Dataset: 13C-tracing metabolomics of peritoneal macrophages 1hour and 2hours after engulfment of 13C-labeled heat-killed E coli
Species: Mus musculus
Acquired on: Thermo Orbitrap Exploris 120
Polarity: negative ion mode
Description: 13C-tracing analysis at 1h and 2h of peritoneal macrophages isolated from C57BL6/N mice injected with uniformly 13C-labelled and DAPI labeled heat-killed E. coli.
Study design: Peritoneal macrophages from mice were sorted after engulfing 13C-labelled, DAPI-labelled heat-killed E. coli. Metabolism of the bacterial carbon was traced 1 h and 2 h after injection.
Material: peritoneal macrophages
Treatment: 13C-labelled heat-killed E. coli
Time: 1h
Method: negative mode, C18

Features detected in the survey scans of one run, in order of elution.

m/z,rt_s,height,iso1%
134.897,199,1.6e5,-
536.406,199,1.4e5,-
345.174,199,1.3e5,-
331.284,199,1.2e5,-
753.564,199,1.1e5,-
680.973,199,7.6e4,-
831.568,199,1.4e5,-
389.287,199,1.1e5,-
677.449,199,8.6e4,-
717.527,199,8.4e4,-
65.482,199,6.7e4,-
349.091,199,3.7e5,-
736.487,199,1.2e5,-
481.115,199,1.0e5,-
174.887,199,1.0e5,-
365.226,199,7.3e4,-
289.070,200,2.0e5,-
793.580,200,1.3e5,-
255.088,200,1.1e5,-
853.615,200,7.5e4,-
369.268,200,4.9e5,-
429.214,200,1.3e5,-
728.559,200,1.0e5,-
411.234,200,9.1e4,-
168.989,200,8.7e4,-
662.378,200,8.0e4,-
845.609,200,7.6e4,-
820.542,200,6.4e4,-
797.554,200,2.4e5,-
699.517,200,1.5e5,-
539.326,200,1.3e5,-
97.328,200,1.2e5,-
187.098,200,9.0e4,-
336.966,200,8.5e4,-
365.253,201,5.4e5,-
681.553,201,2.7e5,-
470.261,201,1.8e5,-
511.340,201,1.7e5,-
791.403,201,1.1e5,-
365.236,201,8.9e4,-
377.086,201,7.0e4,-
313.115,201,5.5e4,-
738.507,201,5.1e5,-
365.289,201,1.4e5,-
509.401,201,8.2e4,-
641.572,201,7.5e4,-
546.239,201,7.4e4,-
158.912,201,1.1e5,-
313.165,201,9.2e4,-
505.376,201,7.3e4,-
135.903,201,1.5e5,-
847.563,201,1.1e5,-
222.125,201,9.5e4,-
650.521,201,9.5e4,-
375.286,201,8.5e4,-
756.550,201,7.0e4,-
761.561,202,1.0e5,-
415.211,202,9.7e4,-
281.249,202,1.1e5,-
80.975,202,1.1e5,-
180.034,202,9.9e4,-
365.280,202,4.7e5,-
389.326,202,2.3e5,-
249.078,202,7.8e4,-
125.900,202,7.7e4,-
426.188,202,7.5e4,-
115.004,202,7.2e4,-
535.403,202,3.2e5,-
712.988,202,1.3e5,-
97.328,202,1.2e5,-
651.516,202,1.1e5,-
869.611,202,7.6e4,-
365.249,203,4.8e5,-
91.317,203,2.3e5,-
134.897,203,2.2e5,-
365.284,203,2.0e5,-
306.197,203,1.3e5,-
791.543,203,9.4e4,-
339.230,203,9.4e4,-
129.056,203,9.1e4,-
375.287,203,9.1e4,-
407.060,203,7.4e4,-
702.540,203,6.9e4,-
714.428,203,1.1e5,-
118.970,203,1.1e5,-
199.007,203,1.0e5,-
611.330,203,1.0e5,-
521.219,203,8.7e4,-
403.325,203,8.3e4,-
433.167,204,2.9e5,-
503.209,204,1.6e5,-
108.902,204,1.6e5,-
127.341,204,1.5e5,-
871.691,204,1.4e5,-
715.423,204,1.2e5,-
89.024,204,9.9e4,-
242.176,204,8.1e4,-
227.202,204,7.9e4,-
484.331,204,6.3e4,-
367.246,204,2.6e5,-
687.579,204,1.3e5,-
97.328,204,1.2e5,-
631.365,204,1.0e5,-
461.349,204,9.4e4,-
766.517,204,1.3e5,-
337.018,204,9.6e4,-
343.181,204,7.6e4,-
756.550,204,7.5e4,-
277.058,204,7.2e4,-
458.260,204,6.8e4,-
65.482,204,6.3e4,-
755.549,204,6.1e4,-
772.532,204,5.5e4,-
135.945,204,3.4e5,-
725.493,204,1.2e5,-
700.486,204,1.1e5,-
121.016,204,1.0e5,-
736.487,204,8.9e4,-
799.554,204,7.9e4,-
869.566,205,1.4e5,-
75.009,205,1.2e5,-
447.244,205,6.1e4,-
377.299,205,1.1e5,-
423.145,205,9.9e4,-
737.494,205,9.8e4,-
840.532,205,9.7e4,-
418.344,205,9.3e4,-
281.129,205,9.2e4,-
781.572,205,8.4e4,-
171.103,205,7.5e4,-
457.275,205,7.3e4,-
365.232,205,6.6e4,-
685.463,205,1.9e5,44
713.493,205,1.2e5,-
471.274,205,9.8e4,-
278.188,205,8.0e4,-
525.202,205,7.7e4,-
902.521,205,7.2e4,-
134.897,205,1.9e5,-
295.264,205,1.9e5,-
96.922,205,1.6e5,-
680.477,205,9.1e4,-
389.325,206,2.7e5,-
389.287,206,1.5e5,-
728.559,206,1.1e5,-
677.449,206,9.5e4,-
311.982,206,8.8e4,-
119.947,206,8.7e4,-
341.187,206,8.4e4,-
510.389,206,7.9e4,-
285.083,206,1.2e5,-
159.942,206,9.3e4,-
345.174,206,9.0e4,-
509.401,206,7.8e4,-
173.045,206,7.1e4,-
369.268,206,4.6e5,-
445.256,206,1.1e5,-
846.636,206,8.6e4,-
305.216,206,8.0e4,-
133.992,206,7.3e4,-
739.512,206,3.6e5,-
822.560,206,2.2e5,-
365.284,206,1.4e5,-
136.899,206,1.1e5,-
411.234,206,1.1e5,-
526.377,207,1.7e5,-
806.487,207,8.8e4,-
820.542,207,8.4e4,-
349.073,207,8.0e4,-
179.910,207,1.2e5,-
315.254,207,1.1e5,-
166.994,207,9.3e4,-
339.231,207,7.5e4,-
592.337,207,6.2e4,-
629.368,207,1.9e5,-
117.932,207,7.0e4,-
91.317,208,2.2e5,-
344.170,208,1.9e5,-
112.999,208,1.2e5,-
97.328,208,1.1e5,-
174.887,208,9.4e4,-
682.591,208,8.6e4,-
161.100,208,8.5e4,-
202.076,208,7.7e4,-
794.528,208,6.7e4,-
756.550,208,6.6e4,-
421.156,208,6.3e4,-
723.981,208,1.7e5,-
127.341,208,1.6e5,-
459.255,208,1.5e5,-
383.256,208,1.0e5,-
712.988,208,9.7e4,-
161.914,208,9.3e4,-
144.042,208,8.9e4,-
715.423,208,7.6e4,-
343.164,208,7.3e4,-
484.331,208,6.5e4,-
756.530,208,5.2e5,-
75.284,208,3.3e5,-
764.523,208,2.3e5,-
591.343,208,1.5e5,-
551.363,208,1.3e5,-
365.239,208,1.2e5,-
509.322,208,1.1e5,-
753.589,208,1.1e5,-
72.993,208,1.0e5,-
850.646,208,9.8e4,-
791.403,208,9.2e4,-
819.530,208,8.8e4,-
631.365,208,8.1e4,-
80.280,208,7.6e4,-
529.297,208,7.2e4,-
101.024,208,6.7e4,-
815.493,208,6.6e4,-
65.482,208,6.5e4,-
572.328,208,4.5e5,-
758.527,208,2.8e5,-
335.021,208,1.8e5,-
847.563,208,1.1e5,-
396.296,208,9.8e4,-
525.201,208,8.5e4,-
240.081,208,8.3e4,-
277.058,208,7.5e4,-
112.015,209,1.1e5,-
850.491,209,7.7e4,-
704.569,209,2.8e5,-
713.426,209,2.4e5,-
366.222,209,2.2e5,-
307.195,209,1.5e5,-
411.288,209,1.3e5,-
842.591,209,1.3e5,-
614.563,209,1.0e5,-
575.248,209,9.7e4,-
791.542,209,8.1e4,-
612.386,209,7.5e4,-
157.123,209,7.5e4,-
115.040,209,7.3e4,-
420.153,209,2.4e5,-
687.479,209,2.3e5,-
649.519,209,2.2e5,-
134.897,209,1.8e5,-
591.333,209,1.7e5,-
765.527,209,1.3e5,-
199.007,209,9.4e4,-
89.024,209,9.3e4,-
345.174,209,8.6e4,-
127.841,209,8.1e4,-
752.589,209,3.3e5,-
160.937,209,1.4e5,-
309.174,209,1.2e5,-
799.555,209,9.5e4,-
389.292,210,2.5e5,-
481.115,210,1.0e5,-
547.235,210,9.5e4,-
403.325,210,8.5e4,-
565.245,210,7.8e4,-
369.268,210,4.5e5,-
775.549,210,2.7e5,-
389.325,210,2.2e5,-
680.576,210,9.6e4,-
415.211,210,7.1e4,-
583.398,210,1.7e5,-
97.328,210,1.1e5,-
180.034,210,1.1e5,-
134.891,210,9.6e4,-
631.366,210,9.1e4,-
144.041,210,8.3e4,-
756.550,210,7.4e4,-
349.073,210,7.1e4,-
516.391,210,6.8e4,-
336.966,211,1.2e5,-
222.125,211,1.0e5,-
337.018,211,8.3e4,-
375.286,211,7.2e4,-
823.645,211,2.4e5,-
511.340,211,2.1e5,-
651.515,211,9.7e4,-
285.083,211,9.0e4,-
572.482,211,7.6e4,-
91.317,211,2.2e5,-
127.341,211,1.6e5,-
80.975,211,1.1e5,-
699.980,211,8.9e4,130
691.566,211,8.4e4,-
151.874,211,5.5e4,-
97.328,211,1.1e5,-
371.138,211,1.1e5,-
740.539,211,8.7e4,-
419.133,211,7.6e4,-
753.589,212,9.9e4,-
761.561,212,8.6e4,-
383.257,212,7.4e4,-
344.170,212,2.0e5,-
112.015,212,1.2e5,-
538.396,212,1.0e5,-
525.374,212,3.9e5,-
725.494,212,1.4e5,-
505.206,212,1.1e5,-
389.288,212,1.4e5,-
657.458,212,1.1e5,-
767.521,212,8.9e4,-
852.529,212,8.8e4,-
365.236,212,6.3e4,-
682.591,213,1.0e5,-
834.529,213,8.9e4,-
240.081,213,6.2e4,-
757.524,213,5.2e5,-
134.897,213,2.2e5,-
127.341,213,1.5e5,-
156.866,213,1.2e5,-
677.449,213,9.8e4,-
311.981,213,7.8e4,-
844.643,213,6.6e4,-
821.649,213,5.4e5,57
828.568,213,5.0e5,-
795.550,213,4.7e5,-
369.268,213,4.0e5,-
737.516,213,3.1e5,-
509.342,213,2.0e5,-
705.580,213,1.1e5,-
680.576,213,1.0e5,-
97.328,213,1.0e5,-
791.403,213,9.4e4,-
375.302,213,7.6e4,-
481.115,213,7.5e4,-
736.487,214,1.1e5,-
407.060,214,1.0e5,-
66.010,214,1.7e5,-
493.188,214,1.3e5,-
71.014,214,1.0e5,-
129.056,214,8.2e4,-
365.250,214,4.3e5,-
715.423,214,1.5e5,53
665.317,214,1.2e5,-
822.438,214,8.8e4,-
151.874,214,8.1e4,-
686.467,214,6.7e4,-
75.395,214,1.2e5,-
712.988,214,1.1e5,-
843.551,214,1.1e5,-
375.286,214,7.3e4,-
160.911,214,6.1e4,-
537.394,215,2.6e5,-
435.164,215,1.8e5,-
691.537,215,1.4e5,-
766.516,215,1.3e5,-
511.334,215,1.3e5,-
780.472,215,1.2e5,-
781.572,215,1.1e5,-
615.371,215,1.0e5,-
339.231,215,9.1e4,-
819.530,215,7.6e4,-
567.536,215,4.2e5,39
589.469,215,3.2e5,-
420.154,215,2.8e5,-
523.350,215,2.5e5,-
157.863,215,1.6e5,-
70.816,215,1.3e5,-
589.518,215,1.1e5,-
445.248,215,1.0e5,-
778.553,215,9.9e4,-
423.145,215,8.1e4,-
651.515,215,8.0e4,-
753.565,215,7.5e4,-
445.372,215,5.4e5,33
279.047,215,4.8e5,-
341.223,215,4.0e5,24
524.381,215,3.3e5,-
509.386,215,3.1e5,-
590.472,215,2.0e5,-
68.174,215,2.0e5,-
353.032,215,1.6e5,-
842.547,215,1.5e5,-
631.365,215,1.3e5,-
591.343,215,7.8e4,-
820.564,215,5.1e5,-
365.279,215,3.9e5,-
367.256,215,3.5e5,-
824.647,215,1.5e5,-
329.270,215,1.4e5,-
846.635,215,1.1e5,-
411.234,215,8.5e4,-
799.555,215,7.0e4,-
681.553,216,3.6e5,-
437.305,216,2.5e5,-
367.246,216,2.3e5,-
524.353,216,1.4e5,-
847.563,216,1.1e5,-
791.403,216,1.1e5,-
805.552,216,9.4e4,-
277.058,216,8.1e4,-
826.491,216,6.8e4,-
457.275,216,6.1e4,-
134.897,216,2.7e5,-
343.177,216,2.2e5,-
154.869,216,1.9e5,-
80.975,216,7.5e4,-
868.563,216,1.8e5,-
337.018,216,1.2e5,-
293.176,216,6.9e4,-
